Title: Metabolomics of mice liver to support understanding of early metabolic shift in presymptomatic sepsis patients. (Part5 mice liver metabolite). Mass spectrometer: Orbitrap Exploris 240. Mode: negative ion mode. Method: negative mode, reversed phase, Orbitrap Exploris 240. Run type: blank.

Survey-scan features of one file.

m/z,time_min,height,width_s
129.936,8.10,9.6e5,62
119.908,8.10,2.9e5,44
115.921,8.10,1.6e5,33
98.939,8.10,1.3e5,3
134.895,8.10,1.3e5,3
121.905,8.10,1.0e5,3
145.931,8.11,2.2e6,49
390.044,8.11,4.0e5,3
380.015,8.11,3.0e5,3
334.010,8.11,1.8e5,3
344.038,8.11,1.7e5,3
227.165,8.11,1.2e5,3
362.049,8.11,1.2e5,3
382.012,8.11,1.1e5,3
411.305,8.14,1.1e5,3
203.886,8.18,2.9e5,63
194.082,8.24,3.1e5,3
100.934,8.27,2.0e6,13
163.847,8.27,1.6e5,47
458.001,8.28,7.6e5,3
447.972,8.28,2.9e5,3
185.845,8.32,1.3e5,51
213.915,8.38,3.8e5,65
91.912,8.40,1.4e5,63
343.260,8.41,2.7e5,3
123.902,8.42,2.1e5,65
289.934,8.43,2.3e5,63
328.213,8.43,1.8e5,3
186.904,8.43,1.7e5,20
286.051,8.43,1.3e5,3
243.890,8.45,1.8e5,67
299.234,8.47,1.1e5,3
239.067,8.48,4.0e5,3
148.879,8.50,4.2e5,49
279.906,8.50,2.2e5,48
219.863,8.50,1.5e5,48
265.148,8.51,3.5e6,3
125.873,8.51,1.5e6,62
215.869,8.51,1.5e6,62
157.899,8.51,2.6e5,48
228.846,8.51,1.8e5,47
159.897,8.51,1.6e5,48
161.850,8.51,1.4e5,44
209.834,8.51,1.4e5,47
123.878,8.51,1.1e5,48
401.123,8.51,1.1e5,3
333.135,8.52,1.9e5,3
350.125,8.52,1.4e5,3
297.153,8.56,2.1e6,8
224.896,8.56,5.6e5,48
150.877,8.56,1.5e5,48
219.951,8.56,1.0e5,41
234.924,8.58,4.4e5,63
365.140,8.58,1.7e5,5
238.937,8.59,1.1e5,49
225.897,8.60,2.0e6,65
100.934,8.60,2.0e6,12
127.870,8.60,9.7e5,62
137.899,8.60,7.2e5,64
205.840,8.60,3.5e5,47
207.837,8.60,3.3e5,47
142.914,8.60,3.0e5,49
252.916,8.60,1.6e5,57
303.913,8.60,1.3e5,50
163.897,8.60,1.3e5,7
201.889,8.61,4.2e5,63
238.875,8.61,3.6e5,49
214.867,8.61,1.4e5,47
133.907,8.61,1.4e5,63
217.866,8.62,9.0e5,62
167.928,8.62,6.7e5,65
293.885,8.62,1.2e5,47
135.902,8.65,2.2e6,65
129.867,8.65,1.6e5,49
211.918,8.66,1.2e6,64
227.894,8.66,6.9e5,65
248.904,8.66,2.9e5,63
169.925,8.66,2.4e5,64
158.908,8.66,2.0e5,62
240.872,8.66,1.3e5,48
100.934,8.68,1.9e6,9
226.892,8.68,1.9e5,49
114.918,8.68,1.3e5,49
230.843,8.68,1.2e5,47
313.239,8.69,2.2e5,3
458.161,8.70,1.2e5,3
443.831,8.73,1.2e5,89
213.873,8.75,1.0e5,42
411.305,8.81,1.3e7,3
457.311,8.81,1.1e7,3
556.228,8.81,1.7e6,5
479.293,8.81,1.4e6,4
525.299,8.81,1.1e6,3
546.199,8.81,9.2e5,5
823.619,8.81,8.1e5,3
511.231,8.81,5.5e5,3
547.281,8.81,4.9e5,5
447.282,8.81,4.0e5,3
474.301,8.81,3.6e5,3
625.223,8.81,3.4e5,5
657.161,8.81,3.1e5,3
845.600,8.81,2.8e5,3
876.529,8.81,2.7e5,3
540.234,8.81,2.4e5,3
421.227,8.81,2.1e5,5
559.177,8.81,2.1e5,5
723.482,8.81,2.1e5,3
693.211,8.81,2.0e5,5
579.218,8.81,1.9e5,4
559.236,8.81,1.9e5,3
470.288,8.81,1.8e5,3
615.268,8.81,1.8e5,5
541.264,8.81,1.6e5,3
552.234,8.81,1.6e5,4
912.508,8.81,1.5e5,3
624.216,8.81,1.5e5,5
410.299,8.81,1.5e5,3
527.275,8.81,1.3e5,4
609.251,8.81,1.2e5,4
725.148,8.81,1.1e5,4
761.198,8.81,1.1e5,5
68.996,8.82,2.1e6,73
299.919,8.82,6.8e5,7
536.171,8.82,4.1e5,5
102.949,8.82,4.0e5,321
403.953,8.82,1.6e5,6
565.239,8.82,1.1e5,3
569.206,8.83,2.1e5,5
255.929,8.83,1.5e5,6
309.174,8.85,3.0e6,3
446.161,8.85,1.8e5,3
436.132,8.85,1.6e5,4
394.152,8.85,1.1e5,3
100.934,8.86,1.4e6,3
100.934,8.94,2.2e6,10
532.020,8.94,6.3e5,4
521.991,8.94,2.3e5,4
133.907,8.94,1.5e5,16
145.931,8.95,2.5e6,46
311.169,8.96,4.3e6,6
379.156,8.96,3.1e5,6
457.099,8.96,1.3e5,6
447.144,8.96,1.2e5,6
396.146,8.97,1.1e5,7
223.901,8.98,1.1e5,15
353.200,9.06,2.2e6,3
408.101,9.06,2.0e5,3
418.130,9.06,1.5e5,4
398.072,9.06,1.1e5,3
482.138,9.07,1.2e5,5
436.132,9.08,8.5e5,4
472.109,9.08,5.4e5,4
393.249,9.08,4.4e5,5
495.115,9.08,2.8e5,4
459.139,9.08,2.4e5,5
446.161,9.09,7.8e5,5
514.148,9.09,1.6e5,3
443.332,9.13,1.1e5,3
421.227,9.18,4.3e6,4
489.214,9.18,2.0e5,3
506.204,9.18,1.3e5,4
557.202,9.18,1.2e5,3
397.227,9.19,1.2e6,4
223.901,9.21,1.1e5,8
398.072,9.26,6.8e5,3
408.101,9.26,3.7e5,4
421.079,9.26,1.9e5,4
709.991,9.26,1.8e5,4
373.204,9.26,1.4e5,3
480.103,9.26,1.0e5,5
100.934,9.28,2.4e6,15
441.253,9.28,7.6e5,4
100.934,9.34,1.9e6,5
485.279,9.35,4.8e5,4
293.179,9.42,1.9e6,4
529.305,9.42,3.3e5,4
539.102,9.43,1.3e5,6
482.166,9.43,1.2e5,9
325.184,9.44,4.5e6,7
100.934,9.44,2.4e6,3
125.873,9.44,1.6e6,50
393.172,9.44,3.1e5,7
119.908,9.44,3.0e5,28
98.939,9.44,1.4e5,5
461.159,9.44,1.1e5,7
471.115,9.44,1.1e5,7
145.931,9.45,2.6e6,20
573.332,9.48,2.4e5,4
617.358,9.54,1.5e5,4
223.902,9.54,1.1e5,19
219.951,9.54,1.1e5,26
100.934,9.60,2.0e6,25
219.951,9.71,1.2e5,23
223.901,9.71,1.1e5,12
223.901,9.82,1.2e5,18
100.934,9.93,2.0e6,5
337.206,9.94,6.8e5,4
606.039,9.99,2.4e5,4
596.010,10.00,1.5e5,4
100.934,10.01,2.0e6,5
339.200,10.03,1.9e6,6
407.188,10.03,1.4e5,6
328.098,10.05,3.6e5,4
100.934,10.11,2.3e6,5
200.859,10.11,1.2e5,3
223.901,10.12,1.1e5,9
68.996,10.18,1.2e6,23
381.232,10.25,5.0e5,4
145.931,10.27,2.8e6,38
100.934,10.27,2.3e6,11
200.859,10.27,1.2e5,3
223.901,10.29,1.2e5,14
100.934,10.44,2.0e6,10
425.258,10.45,2.9e5,5
223.901,10.45,1.1e5,8
125.873,10.51,1.5e6,70
469.284,10.59,1.7e5,5
145.931,10.61,2.9e6,38
100.934,10.61,2.4e6,6
163.897,10.61,1.3e5,4
200.859,10.61,1.3e5,3
183.856,10.61,1.1e5,3
223.901,10.62,1.2e5,9
100.934,10.68,2.0e6,2
100.934,10.73,1.1e6,7
223.901,10.73,1.0e5,4
100.933,10.78,2.0e6,3
219.951,10.79,1.3e5,55
100.934,10.84,2.1e6,11
223.901,10.89,1.1e5,17
100.934,10.94,2.4e6,7
212.911,10.94,1.1e5,5
68.996,10.99,1.3e6,39
223.901,11.04,1.2e5,9
223.902,11.10,1.2e5,9
100.934,11.11,2.4e6,14
100.934,11.27,2.3e6,2
219.951,11.30,1.2e5,30
100.934,11.34,1.2e6,4
100.934,11.39,1.2e6,6
223.901,11.39,1.3e5,20
100.934,11.61,2.3e6,13
200.859,11.61,1.0e5,4
145.931,11.62,2.9e6,25
223.901,11.68,1.2e5,16
100.934,11.78,2.2e6,11
145.931,11.79,2.8e6,9
100.934,11.95,1.3e6,9
100.934,12.02,2.3e6,2
219.951,12.02,1.3e5,34
100.934,12.11,2.4e6,5
125.873,12.11,1.6e6,78
101.934,12.11,2.8e5,10
134.895,12.11,1.5e5,3
133.907,12.13,1.9e5,232
145.931,12.14,3.4e6,15
219.951,12.14,1.3e5,10
102.949,12.17,3.9e5,64
219.951,12.28,1.1e5,9
223.901,12.34,1.4e5,66
100.934,12.35,2.1e6,11
219.951,12.39,1.0e5,3
68.996,12.40,1.2e6,77
100.934,12.44,1.3e6,5
219.951,12.44,1.1e5,9
100.934,12.51,2.0e6,7
100.934,12.61,2.2e6,6
200.859,12.61,1.1e5,3
145.931,12.69,3.0e6,34
219.951,12.69,1.4e5,23
100.934,12.71,1.2e6,7
100.934,12.85,2.7e6,7
100.934,13.00,2.2e6,7
100.934,13.06,1.3e6,5
223.901,13.07,1.3e5,18
100.934,13.11,2.3e6,3
100.934,13.20,1.4e6,5
223.901,13.20,1.2e5,5
100.934,13.28,2.6e6,9
125.873,13.28,1.6e6,101
200.859,13.28,1.2e5,4
223.901,13.29,1.2e5,8
145.931,13.46,3.4e6,111
100.934,13.46,1.3e6,7
223.901,13.48,1.4e5,40
219.951,13.48,1.4e5,46
100.934,13.67,2.1e6,14
100.934,13.78,1.2e6,7
100.934,13.95,2.2e6,9
219.951,13.98,1.4e5,22
223.901,14.07,1.1e5,7
223.901,14.14,1.2e5,9
100.934,14.26,1.4e6,5
68.996,14.34,1.3e6,94
475.196,14.41,1.3e5,9
460.213,14.42,1.9e5,12
464.164,14.42,1.9e5,14
100.934,14.44,3.1e6,22
412.192,14.44,9.9e5,11
474.193,14.44,3.5e5,12
425.170,14.44,2.4e5,12
383.190,14.44,1.9e5,7
454.135,14.44,1.5e5,16
402.164,14.44,1.4e5,12
450.184,14.44,1.2e5,15
125.873,14.60,1.6e6,30
200.859,14.60,1.6e5,4
102.949,14.61,4.0e5,103
145.931,14.64,3.1e6,22
100.934,14.69,1.5e6,5
100.934,14.78,1.7e6,6
125.873,14.90,1.5e6,16
100.934,14.96,1.6e6,11
